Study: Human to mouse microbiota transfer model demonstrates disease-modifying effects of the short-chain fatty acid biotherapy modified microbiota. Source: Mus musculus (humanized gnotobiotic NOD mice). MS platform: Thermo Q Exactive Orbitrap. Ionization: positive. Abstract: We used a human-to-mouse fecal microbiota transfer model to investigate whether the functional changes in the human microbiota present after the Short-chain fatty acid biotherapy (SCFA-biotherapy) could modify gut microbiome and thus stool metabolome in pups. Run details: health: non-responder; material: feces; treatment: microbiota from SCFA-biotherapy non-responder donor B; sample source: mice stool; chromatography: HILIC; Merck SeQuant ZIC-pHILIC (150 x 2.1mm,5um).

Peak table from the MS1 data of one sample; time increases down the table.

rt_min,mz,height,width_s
13.66,244.1296,1.9e6,22
13.66,245.1248,1.9e6,18
13.66,282.1450,1.7e6,15
13.66,360.2248,1.4e6,13
13.66,188.1036,1.3e6,20
13.66,369.1647,1.2e6,12
13.67,335.1620,2.7e6,13
13.67,509.2619,1.3e6,17
13.67,135.0556,1.3e6,47
13.67,305.0798,1.2e6,18
13.69,284.1255,2.2e6,29
13.69,326.1717,1.9e6,14
13.69,360.0707,1.5e6,21
13.70,130.0866,6.1e6,23
13.70,328.1388,2.2e6,15
13.70,240.0978,1.9e6,27
13.70,394.1625,1.3e6,24
13.73,150.0765,2.4e6,15
13.75,378.1771,5.6e6,28
13.75,218.1142,3.0e6,22
13.75,294.1819,2.5e6,15
13.76,274.1042,3.6e6,44
13.76,330.1319,1.8e6,21
13.78,288.1203,1.7e6,20
13.79,198.0768,4.2e6,16
13.79,226.1080,1.4e6,17
13.79,348.0709,1.2e6,11
13.79,286.1279,1.2e6,9
13.81,205.1189,2.7e6,16
13.81,308.1973,1.8e6,24
13.81,300.1070,1.7e6,49
13.81,300.1673,1.7e6,15
13.81,345.1783,1.3e6,23
13.82,458.1885,1.3e6,37
13.84,388.1602,1.9e6,23
13.84,227.1395,1.4e6,20
13.84,412.1816,1.2e6,36
13.85,351.2286,2.4e6,31
13.87,294.1055,2.9e6,16
13.88,132.1022,5.5e6,15
13.88,304.1380,3.2e6,16
13.88,375.1755,2.3e6,41
13.88,230.1135,2.0e6,16
13.88,308.1536,1.3e6,12
13.90,277.1036,1.8e6,47
13.90,244.0933,1.7e6,11
13.90,331.1495,1.2e6,24
13.92,322.1765,5.8e6,16
13.92,313.1762,4.4e6,16
13.92,224.0926,2.4e6,33
13.92,173.0926,1.8e6,14
13.92,220.1298,1.5e6,12
13.93,344.1547,1.2e6,32
13.95,178.1079,2.0e6,16
13.95,274.1881,1.9e6,17
13.95,257.1248,1.7e6,19
13.95,476.2366,1.5e6,27
13.95,392.1661,1.2e6,13
13.96,316.1507,3.2e6,16
13.96,283.1647,2.6e6,28
13.98,232.0821,1.9e6,93
13.98,312.1568,1.5e6,12
13.98,229.0821,1.4e6,16
13.98,374.1747,1.2e6,19
13.98,259.1394,1.2e6,18
13.99,232.1185,6.2e6,21
13.99,348.1281,4.9e6,35
13.99,307.1223,2.9e6,21
13.99,300.1920,2.9e6,17
13.99,343.1873,1.4e6,26
13.99,226.0826,1.3e6,16
14.01,322.1389,3.6e6,14
14.01,283.1281,1.6e6,18
14.02,308.1606,1.5e6,10
14.04,373.1730,6.0e6,26
14.04,162.1129,5.1e6,13
14.04,314.1239,5.1e6,20
14.04,218.1029,5.0e6,23
14.04,387.1890,2.1e6,19
14.04,382.1977,1.8e6,24
14.04,205.0691,1.7e6,16
14.05,416.2148,4.3e6,19
14.05,178.0715,2.8e6,24
14.05,460.2046,2.0e6,16
14.05,319.1629,1.4e6,20
14.07,368.1558,4.0e6,26
14.07,208.6113,3.4e6,16
14.07,130.0977,2.2e6,60
14.07,270.1339,1.7e6,18
14.07,220.0610,1.2e6,31
14.08,382.1709,3.2e6,19
14.08,177.0956,1.2e6,28
14.10,278.0640,5.7e6,27
14.10,366.1766,3.3e6,16
14.10,246.1816,1.5e6,18
14.10,189.0875,1.2e6,26
14.11,246.1089,3.7e6,20
14.11,260.1127,1.8e6,17
14.11,188.0924,1.5e6,21
14.14,406.1461,1.2e6,30
14.16,347.1811,2.4e6,18
14.16,261.1449,1.4e6,29
14.16,471.2108,1.4e6,9
14.16,233.0639,1.3e6,23
14.17,327.1549,2.3e6,38
14.17,326.1707,2.1e6,16
14.17,241.1186,1.7e6,24
14.17,296.1973,1.7e6,33
14.17,193.0696,1.4e6,26
14.19,245.1137,5.3e6,19
14.19,209.0927,4.7e6,15
14.19,294.1670,3.5e6,17
14.19,276.1925,2.9e6,15
14.19,313.1380,2.7e6,19
14.19,409.1822,2.6e6,30
14.19,416.1556,2.3e6,15
14.19,234.1342,2.3e6,46
14.19,278.0877,1.3e6,20
14.20,428.1775,1.6e6,26
14.20,219.1345,1.4e6,18
14.20,344.1811,1.2e6,17
14.22,353.1711,2.8e6,16
14.22,343.1479,2.5e6,43
14.22,379.1511,1.8e6,18
14.22,223.0930,1.2e6,24
14.24,341.1702,2.7e6,32
14.24,258.2179,2.2e6,27
14.24,448.1921,1.2e6,21
14.24,472.2054,1.2e6,17
14.25,233.1136,2.3e6,21
14.25,426.1983,1.6e6,26
14.25,345.1654,1.5e6,19
14.27,403.1350,1.4e6,20
14.28,295.1139,5.0e6,22
14.28,271.1289,4.1e6,26
14.28,321.1295,3.9e6,26
14.28,278.1503,3.4e6,16
14.28,318.1311,2.9e6,73
14.28,263.1241,2.1e6,39
14.28,394.2098,1.8e6,15
14.28,401.1670,1.5e6,31
14.28,430.1836,1.2e6,17
14.30,150.0765,2.5e6,29
14.30,386.1928,1.8e6,15
14.30,240.1083,1.5e6,43
14.30,403.1730,1.2e6,5
14.31,208.0723,4.6e6,34
14.31,333.1647,2.2e6,28
14.31,325.1762,2.1e6,26
14.31,387.1868,1.3e6,9
14.31,385.2446,1.2e6,13
14.33,275.1359,2.3e6,18
14.33,285.1570,2.1e6,22
14.33,423.2244,1.5e6,15
14.33,377.1918,1.2e6,24
14.34,352.1870,3.9e6,16
14.34,174.0878,3.0e6,22
14.34,338.1447,2.2e6,22
14.34,309.1386,1.6e6,11
14.34,486.1821,1.5e6,37
14.36,220.0821,4.7e6,24
14.36,379.1832,4.0e6,19
14.36,311.1606,3.5e6,20
14.36,302.1703,3.5e6,15
14.36,277.0901,1.8e6,23
14.36,88.0394,1.4e6,15
14.37,253.1104,4.2e6,26
14.37,202.0716,2.1e6,41
14.37,415.1720,1.5e6,21
14.37,348.1450,1.3e6,19
14.39,220.0255,2.2e6,17
14.39,466.2301,1.9e6,15
14.40,152.0380,2.0e6,22
14.40,300.1560,1.4e6,21
14.42,204.1431,2.5e6,16
14.42,279.1556,1.9e6,15
14.42,114.0552,1.2e6,24
14.43,308.1536,5.1e6,21
14.43,384.2129,3.4e6,25
14.43,398.2043,2.7e6,14
14.43,367.1708,2.5e6,24
14.43,212.0542,2.4e6,30
14.43,332.1604,2.3e6,14
14.43,255.0979,2.1e6,24
14.43,329.1334,1.5e6,25
14.43,330.1042,1.2e6,15
14.43,200.0396,1.2e6,20
14.45,432.1727,1.3e6,17
14.46,324.1563,3.0e6,14
14.46,159.0768,2.9e6,19
14.46,288.0752,1.4e6,34
14.46,259.0814,1.3e6,30
14.46,418.1817,1.2e6,12
14.48,356.1816,4.3e6,20
14.48,102.0550,4.0e6,43
14.48,256.0931,3.4e6,15
14.48,172.0609,1.9e6,15
14.48,249.1449,1.8e6,19
14.48,337.2131,1.3e6,13
14.48,86.0602,1.2e6,15
14.49,329.1709,5.5e6,23
14.49,371.1803,2.2e6,36
14.49,399.1761,2.2e6,43
14.49,164.0922,1.9e6,30
14.49,262.0925,1.7e6,20
14.49,254.1236,1.5e6,21
14.51,236.1863,4.3e6,23
14.51,266.0964,2.2e6,18
14.51,313.1146,1.2e6,16
14.52,323.1450,1.6e6,20
14.52,359.1599,1.5e6,42
14.52,468.1346,1.4e6,23
14.52,144.0659,1.2e6,53
14.52,218.0665,1.2e6,14
14.54,110.0714,5.6e6,18
14.54,125.0762,4.2e6,16
14.55,165.0885,2.2e6,14
14.55,420.1629,2.1e6,15
14.55,421.1455,1.7e6,22
14.55,178.0593,1.5e6,15
14.55,366.1765,1.3e6,9
14.55,161.0924,1.2e6,16
14.57,253.1189,5.6e6,14
14.57,272.1125,4.0e6,25
14.57,220.1185,3.5e6,40
14.57,344.1984,2.9e6,40
14.57,434.1653,2.3e6,33
14.57,228.0983,2.1e6,16
14.57,322.1385,1.8e6,15
14.57,244.0933,1.7e6,17
14.57,250.0926,1.6e6,22
14.57,504.2216,1.5e6,8
14.58,334.1615,6.2e6,17
14.58,343.1992,4.2e6,15
14.58,355.1858,2.7e6,17
14.58,289.1390,2.0e6,26
14.58,238.1290,1.3e6,25
14.60,90.0550,5.3e6,5
14.60,431.1660,2.1e6,24
14.60,429.1990,1.7e6,19
14.60,337.1427,1.6e6,12
14.61,398.1934,2.5e6,16
14.63,203.1032,4.3e6,18
14.63,317.1480,2.3e6,19
14.63,284.1348,1.4e6,15
14.63,166.0867,1.3e6,25
14.63,272.0765,1.2e6,18
14.64,364.1888,2.1e6,24
14.64,293.1715,1.5e6,20
14.64,280.1034,1.3e6,44
14.66,178.1080,2.5e6,14
14.66,319.1983,1.3e6,18
14.67,218.1140,2.7e6,28
14.67,318.1175,1.5e6,14
14.67,290.1232,1.2e6,24
14.69,246.0978,1.8e6,20
14.69,194.1029,1.7e6,19
14.69,412.1822,1.3e6,18
14.69,385.1244,1.3e6,21
14.70,427.1830,3.5e6,29
14.70,245.0761,1.2e6,49
14.72,274.1603,1.2e6,11
14.72,211.1082,1.2e6,26
14.74,298.1767,4.8e6,32
14.74,373.1599,4.2e6,17
14.74,360.1679,1.9e6,21
14.74,196.0822,1.3e6,37
14.75,246.1453,1.8e6,25
14.75,396.1875,1.2e6,28
14.78,206.0665,1.2e6,16
14.80,94.0622,3.8e6,16
14.80,529.2631,2.2e6,15
14.80,148.0729,1.4e6,9
14.80,254.1505,1.3e6,19
14.81,259.1405,4.0e6,18
14.81,213.0990,2.8e6,43
14.81,280.1398,2.5e6,34
14.83,315.1545,4.0e6,41
14.83,282.1567,2.1e6,16
14.83,314.1361,1.7e6,10
14.83,226.0827,1.6e6,28
14.83,331.1981,1.4e6,16
14.83,271.1044,1.4e6,28
14.84,337.1606,4.6e6,16
14.84,228.1084,1.5e6,16
14.86,292.0857,2.1e6,18
14.86,380.1557,2.0e6,24
14.86,366.1764,1.7e6,17
14.86,326.1716,1.4e6,24
14.86,340.1604,1.2e6,39
14.86,461.1884,1.2e6,38
14.87,331.1262,3.9e6,16
14.87,204.1237,2.1e6,20
14.87,586.2834,1.6e6,15
14.87,437.2136,1.5e6,10
14.87,228.1429,1.3e6,22
14.87,233.0768,1.2e6,15
14.89,206.1028,6.1e6,19
14.89,282.1075,5.8e6,22
14.89,367.2228,4.5e6,15
14.89,154.0747,3.8e6,15
14.89,361.1732,2.5e6,20
14.89,319.1493,1.9e6,15
14.89,411.1698,1.5e6,31
14.89,170.0436,1.3e6,20
14.90,310.1138,3.0e6,42
14.90,324.1558,2.8e6,14
14.90,308.0648,2.5e6,15
14.90,132.1022,1.6e6,12
14.90,321.1818,1.5e6,15
14.90,186.0879,1.2e6,27
14.92,232.1296,2.4e6,25
14.92,316.1874,2.4e6,16
14.92,391.1831,2.2e6,22
14.92,414.1390,2.1e6,24
14.92,148.0512,1.4e6,14
14.92,358.2095,1.3e6,14
14.92,112.0507,1.2e6,15
14.93,349.2126,2.2e6,15
14.93,432.2467,1.9e6,42
14.95,421.1846,1.2e6,15
14.95,415.1718,1.2e6,13
14.96,434.2135,4.0e6,15
14.96,302.1469,2.4e6,13
14.96,466.2311,1.7e6,17
14.98,351.1760,3.4e6,25
14.98,160.1084,3.3e6,15
14.98,216.0983,2.3e6,36
14.98,293.1345,2.1e6,29
14.98,289.1878,1.7e6,17
14.98,259.0930,1.6e6,29
14.98,148.0734,1.4e6,13
14.99,244.1662,2.5e6,22
14.99,369.2134,2.4e6,15
14.99,283.1290,1.9e6,18
14.99,228.0515,1.5e6,20
15.01,131.0535,3.2e6,19
15.01,274.0923,2.9e6,20
15.01,458.2656,2.7e6,42
15.01,176.0558,2.3e6,15
15.02,373.1726,2.3e6,22
15.02,332.1826,1.5e6,16
15.02,142.0502,1.5e6,24
15.04,268.1038,3.1e6,31
15.04,190.1192,2.5e6,13
15.04,264.0484,2.0e6,15
15.04,169.0590,1.7e6,14
15.04,204.1347,1.7e6,17
15.04,294.1470,1.3e6,25
15.05,120.0657,5.6e6,19
15.05,393.1874,3.4e6,17
15.05,319.1631,1.3e6,16
15.05,172.1084,1.3e6,13
15.07,206.0453,5.9e6,16
15.07,445.1935,5.9e6,28
15.07,404.1553,5.8e6,17
15.07,136.0640,3.9e6,15
15.07,288.1212,2.9e6,23
15.07,242.0663,1.9e6,18
15.07,147.0893,1.4e6,13
15.08,292.1395,4.0e6,18
15.08,231.1091,3.6e6,18
15.08,375.1900,1.8e6,20
15.08,315.1676,1.5e6,12
15.10,245.1136,4.5e6,23
15.10,453.2089,3.1e6,65
15.10,286.1286,2.2e6,22
15.10,398.2026,2.1e6,19
15.10,425.2402,1.7e6,46
15.10,256.6217,1.6e6,13
15.10,403.1834,1.6e6,23
15.10,432.2100,1.5e6,27
15.10,257.1230,1.4e6,27
15.10,249.1084,1.3e6,31
15.11,264.1083,5.1e6,12
15.11,235.0928,2.8e6,15
15.11,303.1778,1.4e6,18
15.13,172.0609,5.5e6,18
15.13,272.1722,1.7e6,19
15.13,243.1092,1.6e6,13
15.14,250.0825,2.2e6,14
15.14,262.1404,1.5e6,17
15.14,241.0820,1.2e6,35
15.16,359.1812,1.6e6,15
15.18,312.0833,5.6e6,15
15.18,400.2086,1.7e6,42
15.18,533.2936,1.6e6,14
15.18,406.1315,1.2e6,14
15.19,318.1305,3.8e6,59
15.19,285.1444,2.5e6,18
15.19,342.1259,2.4e6,13
15.19,313.1394,2.1e6,17
15.19,384.1508,2.0e6,42
15.19,330.1392,1.8e6,56
15.19,296.1609,1.5e6,29
15.19,352.1838,1.2e6,21
15.21,418.2022,4.2e6,17
15.21,311.1607,3.9e6,21
15.21,399.1757,2.3e6,31
15.21,382.1969,1.5e6,29
